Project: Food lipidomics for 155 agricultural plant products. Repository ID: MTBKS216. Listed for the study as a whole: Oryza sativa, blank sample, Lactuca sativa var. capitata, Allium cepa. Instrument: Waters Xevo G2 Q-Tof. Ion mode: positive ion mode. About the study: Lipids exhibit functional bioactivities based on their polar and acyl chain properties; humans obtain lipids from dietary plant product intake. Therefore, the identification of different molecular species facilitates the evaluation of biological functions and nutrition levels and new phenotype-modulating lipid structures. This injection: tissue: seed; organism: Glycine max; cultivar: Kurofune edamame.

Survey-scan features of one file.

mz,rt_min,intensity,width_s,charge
255.1566,12.53,6.3e2,3,-
399.3415,12.53,1.2e3,2,1
1019.9556,12.53,9.2e2,3,-
155.1064,12.53,8.9e2,1,-
226.1817,12.53,5.5e2,4,-
449.3407,12.54,8.1e2,3,-
896.7884,12.54,9.5e2,2,-
894.7598,12.54,7.1e2,5,-
904.8336,12.54,7.0e2,3,-
169.0821,12.54,6.9e2,2,-
875.7843,12.54,5.6e2,2,-
171.1032,12.55,8.3e2,3,-
211.1337,12.55,7.7e2,3,-
139.0737,12.55,6.2e2,2,-
872.7583,12.55,6.1e2,2,1
898.7845,12.55,1.5e3,11,1
227.1294,12.55,1.3e3,3,-
229.1421,12.55,7.3e2,2,-
768.7082,12.56,1.1e3,2,-
420.3226,12.56,1.7e3,4,1
897.7550,12.56,1.3e3,2,-
874.7943,12.56,1.0e3,2,-
115.0742,12.56,8.9e2,1,-
139.0490,12.56,6.8e2,1,-
899.8180,12.56,6.7e2,2,-
195.1353,12.56,5.4e2,3,-
187.0974,12.56,1.1e3,2,-
114.0920,12.57,8.2e2,2,-
199.1703,12.57,7.6e2,1,-
371.3192,12.57,7.0e2,3,-
293.1893,12.57,5.7e2,6,-
167.0297,12.57,5.6e2,2,-
185.1149,12.58,1.1e3,1,-
152.0726,12.58,6.0e2,2,-
896.7492,12.58,1.0e3,4,-
714.4971,12.58,6.6e2,4,-
171.1540,12.58,5.8e2,3,-
111.0800,12.58,5.4e2,1,-
195.1239,12.59,7.5e2,3,-
157.0839,12.59,7.2e2,3,-
213.1479,12.59,6.2e2,3,-
193.1398,12.60,9.3e2,3,-
420.3166,12.60,1.6e3,9,1
102.0905,12.60,6.6e2,4,-
896.7726,12.60,1.1e3,1,-
901.8111,12.60,9.2e2,7,-
449.3382,12.60,7.4e2,2,-
874.7750,12.60,7.2e2,2,-
875.7902,12.60,7.1e2,2,-
151.0993,12.61,1.4e3,2,-
255.1572,12.61,7.2e2,2,-
182.1909,12.61,6.3e2,1,-
444.3985,12.61,8.1e2,11,-
155.1038,12.61,6.4e2,3,-
427.3514,12.61,5.4e2,2,-
229.1398,12.62,9.9e2,2,-
690.5013,12.62,5.7e2,4,-
211.1317,12.63,8.0e2,6,-
427.3717,12.63,1.4e3,1,-
213.1134,12.63,5.5e2,4,-
899.7955,12.64,1.1e3,3,-
896.7711,12.64,9.0e2,2,-
874.7898,12.64,7.6e2,2,-
151.0956,12.64,7.6e2,2,-
441.2963,12.64,6.8e2,3,-
153.0901,12.64,5.8e2,2,-
213.1469,12.64,5.7e2,2,-
129.1024,12.64,1.6e3,9,-
898.7539,12.64,8.3e2,3,-
117.0904,12.64,6.3e2,7,-
139.0452,12.64,5.7e2,6,-
420.3213,12.65,1.3e3,3,-
167.1093,12.65,5.8e2,2,-
444.4063,12.65,5.6e2,7,1
413.2714,12.65,8.1e2,2,-
207.1538,12.65,5.7e2,2,-
155.0667,12.66,5.4e2,2,-
371.3143,12.66,1.0e3,6,-
872.7896,12.66,6.2e2,3,-
171.1028,12.67,5.8e2,2,-
874.7964,12.67,9.6e2,3,-
274.1633,12.67,7.2e2,1,-
269.1384,12.67,7.1e2,2,-
166.9603,12.67,6.6e2,1,-
875.7619,12.67,6.3e2,2,-
215.1271,12.67,5.6e2,1,-
201.1146,12.67,6.1e2,3,-
114.0909,12.67,5.9e2,4,-
253.1768,12.67,5.7e2,1,-
900.8004,12.68,1.6e3,4,1
427.3779,12.68,1.5e3,3,-
188.9578,12.68,1.4e3,13,-
715.4922,12.68,8.0e2,1,-
123.0809,12.68,6.0e2,4,-
279.1579,12.69,1.7e3,7,-
193.1440,12.69,1.2e3,9,-
399.3490,12.69,8.3e2,2,-
902.8092,12.69,9.8e2,2,-
207.1519,12.69,7.2e2,2,-
371.3092,12.69,6.8e2,3,-
420.3291,12.69,6.7e2,2,-
215.1256,12.70,5.5e2,1,-
147.9316,12.70,2.2e3,124,-
872.7654,12.70,6.7e2,5,-
876.7887,12.70,6.3e2,4,-
690.5014,12.70,8.3e2,4,1
392.2868,12.71,2.0e3,6,-
169.1277,12.71,8.3e2,2,-
272.1452,12.71,1.1e3,2,-
427.3719,12.71,7.7e2,2,-
157.0859,12.71,7.0e2,8,-
114.0940,12.71,6.0e2,1,-
228.1961,12.72,2.2e3,16,-
183.0977,12.72,9.6e2,3,-
901.7963,12.72,7.8e2,2,-
185.1194,12.72,5.7e2,5,-
371.3174,12.72,5.6e2,6,-
283.2622,12.73,9.0e2,1,-
903.8236,12.73,7.6e2,4,-
253.1390,12.73,6.9e2,2,-
899.7699,12.73,5.5e2,2,-
239.1257,12.73,6.9e2,4,-
171.1498,12.74,1.0e3,9,-
171.1006,12.74,6.6e2,6,-
213.1096,12.74,5.6e2,3,-
714.5021,12.74,9.2e2,6,-
139.0506,12.74,6.6e2,5,-
163.1289,12.74,5.6e2,2,-
157.0887,12.74,8.6e2,2,-
205.0812,12.74,6.0e2,3,-
190.9575,12.75,1.5e3,9,-
167.1091,12.75,7.4e2,2,-
115.0754,12.75,6.0e2,2,-
179.1245,12.75,5.9e2,1,-
199.1711,12.75,7.6e2,2,-
167.1052,12.75,7.0e2,2,-
898.7897,12.76,1.5e3,2,-
872.7775,12.76,9.2e2,2,-
902.8314,12.76,9.2e2,2,-
897.7699,12.76,7.9e2,1,-
901.8072,12.76,7.6e2,1,-
229.1396,12.76,7.1e2,2,-
420.3183,12.76,6.3e2,4,-
902.7855,12.76,5.7e2,2,-
255.1602,12.76,9.2e2,7,-
260.1447,12.76,6.0e2,2,-
139.0469,12.77,1.2e3,2,-
441.2989,12.77,6.6e2,4,-
267.1498,12.77,5.6e2,2,-
195.1007,12.77,9.7e2,1,-
185.0787,12.77,8.7e2,1,-
413.2646,12.77,6.4e2,4,-
237.1822,12.77,6.3e2,3,-
183.0984,12.77,5.8e2,1,-
188.9554,12.78,1.5e3,3,-
195.1263,12.78,8.8e2,4,-
169.0891,12.79,1.5e3,2,-
251.1846,12.79,1.3e3,7,-
227.1290,12.79,1.2e3,2,-
183.1026,12.79,1.2e3,2,-
267.1146,12.79,7.4e2,3,-
716.5031,12.79,7.2e2,2,-
429.2379,12.79,7.2e2,2,-
111.0921,12.79,5.8e2,1,-
245.1416,12.79,5.6e2,2,-
903.8029,12.80,1.1e3,2,-
901.8008,12.80,8.7e2,2,-
116.0730,12.80,6.1e2,2,-
190.9555,12.80,1.4e3,2,-
260.1477,12.80,1.1e3,4,-
195.1331,12.80,7.4e2,4,-
223.1316,12.80,7.2e2,2,-
399.3557,12.80,6.5e2,4,-
157.0925,12.81,6.3e2,3,-
171.1041,12.81,6.1e2,7,-
183.1006,12.81,1.3e3,3,-
872.7633,12.81,9.5e2,3,-
123.0792,12.81,9.5e2,2,-
714.5224,12.81,6.8e2,4,-
875.8079,12.81,5.6e2,2,-
201.1118,12.81,5.4e2,4,-
239.1263,12.82,8.5e2,6,-
193.1432,12.82,8.1e2,2,-
690.5097,12.82,7.1e2,5,1
274.1621,12.82,5.9e2,4,-
241.1430,12.82,5.7e2,2,-
253.1397,12.82,7.9e2,2,-
157.0824,12.82,7.0e2,5,-
185.1208,12.82,5.7e2,2,-
143.1093,12.83,7.9e2,2,-
714.5010,12.83,1.2e3,5,-
244.1544,12.83,6.2e2,5,-
211.0930,12.83,6.0e2,1,-
392.2869,12.83,1.0e3,3,-
211.1349,12.83,9.5e2,2,-
139.0434,12.83,8.7e2,2,-
309.2267,12.83,7.9e2,4,-
102.0923,12.83,6.4e2,1,-
190.9589,12.84,1.4e3,6,-
267.1209,12.84,8.9e2,2,-
